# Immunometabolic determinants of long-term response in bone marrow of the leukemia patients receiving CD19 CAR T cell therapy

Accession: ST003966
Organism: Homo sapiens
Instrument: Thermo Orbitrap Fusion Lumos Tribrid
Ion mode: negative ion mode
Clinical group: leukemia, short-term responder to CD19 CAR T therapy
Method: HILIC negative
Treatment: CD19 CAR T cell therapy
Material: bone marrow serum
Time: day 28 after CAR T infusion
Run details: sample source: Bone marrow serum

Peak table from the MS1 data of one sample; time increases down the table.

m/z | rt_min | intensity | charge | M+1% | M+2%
288.0088 | 2.20 | 2.3e5 | - | - | -
269.0238 | 2.20 | 9.3e4 | - | - | -
229.0483 | 2.20 | 8.3e4 | - | - | -
156.9909 | 2.20 | 7.7e4 | - | - | -
143.0462 | 2.21 | 1.7e5 | - | - | -
289.9924 | 2.22 | 4.1e5 | 1 | 19 | -
227.9732 | 2.22 | 2.6e5 | - | - | -
263.9498 | 2.22 | 2.1e5 | - | - | -
288.0128 | 2.22 | 1.8e5 | - | - | -
132.9002 | 2.22 | 9.6e4 | - | - | -
178.8152 | 2.22 | 9.4e4 | - | - | -
187.1088 | 2.23 | 3.6e5 | - | - | -
147.9465 | 2.23 | 1.3e5 | - | - | -
265.0928 | 2.23 | 1.0e5 | - | - | -
283.9994 | 2.23 | 2.3e5 | - | - | -
139.0400 | 2.24 | 2.1e5 | - | - | -
298.1197 | 2.24 | 1.2e5 | - | - | -
136.8917 | 2.25 | 5.3e5 | - | - | -
305.1256 | 2.25 | 4.6e5 | - | - | -
135.8948 | 2.25 | 2.3e5 | - | - | -
197.0432 | 2.25 | 2.2e5 | - | - | -
212.9108 | 2.25 | 1.3e5 | - | - | -
279.9615 | 2.25 | 9.6e4 | - | - | -
158.9496 | 2.26 | 1.9e5 | - | - | -
263.1500 | 2.26 | 1.9e5 | - | - | -
185.0220 | 2.27 | 2.0e5 | - | - | -
169.0506 | 2.27 | 2.0e5 | - | - | -
116.9334 | 2.27 | 2.0e5 | - | - | -
280.0615 | 2.27 | 1.1e5 | - | - | -
474.9646 | 2.27 | 1.0e5 | - | - | -
263.9399 | 2.28 | 3.5e5 | - | - | -
116.0099 | 2.28 | 2.3e5 | - | - | -
199.0071 | 2.28 | 1.6e5 | - | - | -
241.0464 | 2.28 | 9.3e4 | - | - | -
156.0125 | 2.28 | 9.1e4 | - | - | -
501.2821 | 2.28 | 8.9e4 | - | - | -
145.0870 | 2.29 | 4.0e5 | - | - | -
602.3476 | 2.29 | 2.4e5 | 1 | 36 | -
194.9058 | 2.29 | 2.3e5 | - | - | -
315.1462 | 2.29 | 2.3e5 | - | - | -
80.9651 | 2.29 | 2.1e5 | - | - | -
289.0695 | 2.29 | 1.8e5 | - | - | -
162.9824 | 2.29 | 1.7e5 | - | - | -
100.9259 | 2.29 | 1.2e5 | - | - | -
111.0451 | 2.29 | 1.2e5 | - | - | -
383.1897 | 2.29 | 1.2e5 | - | - | -
205.0504 | 2.29 | 1.2e5 | - | - | -
375.1796 | 2.29 | 1.1e5 | - | - | -
97.0659 | 2.29 | 1.1e5 | - | - | -
245.1030 | 2.29 | 1.0e5 | - | - | -
197.0819 | 2.29 | 1.0e5 | - | - | -
185.0125 | 2.29 | 9.1e4 | - | - | -
379.2511 | 2.29 | 8.9e4 | - | - | -
480.3100 | 2.30 | 1.1e6 | - | - | -
309.1711 | 2.30 | 1.1e6 | - | - | -
285.9999 | 2.30 | 1.1e6 | - | - | -
582.3784 | 2.30 | 9.7e5 | 1 | 27 | -
119.9760 | 2.30 | 9.3e5 | - | - | -
148.0404 | 2.30 | 8.3e5 | - | - | -
578.3473 | 2.30 | 7.1e5 | - | - | -
580.3627 | 2.30 | 6.7e5 | 1 | 31 | -
156.9446 | 2.30 | 6.6e5 | - | - | -
298.1564 | 2.30 | 5.2e5 | - | - | -
401.0880 | 2.30 | 5.1e5 | 1 | 19 | -
157.0507 | 2.30 | 5.1e5 | - | - | -
143.0713 | 2.30 | 3.5e5 | - | - | -
115.0150 | 2.30 | 3.3e5 | - | - | -
210.0633 | 2.30 | 3.1e5 | - | - | -
331.1917 | 2.30 | 3.0e5 | - | - | -
99.0087 | 2.30 | 3.0e5 | - | - | -
149.0244 | 2.30 | 2.6e5 | - | - | -
222.1581 | 2.30 | 2.6e5 | - | - | -
114.9492 | 2.30 | 2.5e5 | - | - | -
478.2942 | 2.30 | 2.5e5 | - | - | -
239.0350 | 2.30 | 2.4e5 | - | - | -
352.2131 | 2.30 | 2.4e5 | 1 | 37 | -
193.0507 | 2.30 | 2.3e5 | - | - | -
215.0019 | 2.30 | 2.2e5 | - | - | -
98.0247 | 2.30 | 2.0e5 | - | - | -
171.0663 | 2.30 | 2.0e5 | - | - | -
215.0924 | 2.30 | 2.0e5 | - | - | -
365.2676 | 2.30 | 1.9e5 | - | - | -
72.9931 | 2.30 | 1.8e5 | - | - | -
185.0819 | 2.30 | 1.8e5 | - | - | -
190.0510 | 2.30 | 1.8e5 | - | - | -
300.6379 | 2.30 | 1.7e5 | 2 | 47 | -
171.0775 | 2.30 | 1.6e5 | - | - | -
166.0146 | 2.30 | 1.6e5 | - | - | -
265.1081 | 2.30 | 1.6e5 | - | - | -
405.2651 | 2.30 | 1.5e5 | - | - | -
552.3316 | 2.30 | 1.5e5 | - | - | -
255.1966 | 2.30 | 1.4e5 | - | - | -
431.2109 | 2.30 | 1.3e5 | - | - | -
341.1960 | 2.30 | 1.3e5 | - | - | -
253.1347 | 2.30 | 1.3e5 | - | - | -
524.2788 | 2.30 | 1.3e5 | - | - | -
313.2386 | 2.30 | 1.2e5 | - | - | -
407.2806 | 2.30 | 1.2e5 | - | - | -
281.9595 | 2.30 | 1.1e5 | - | - | -
604.3625 | 2.30 | 1.1e5 | - | - | -
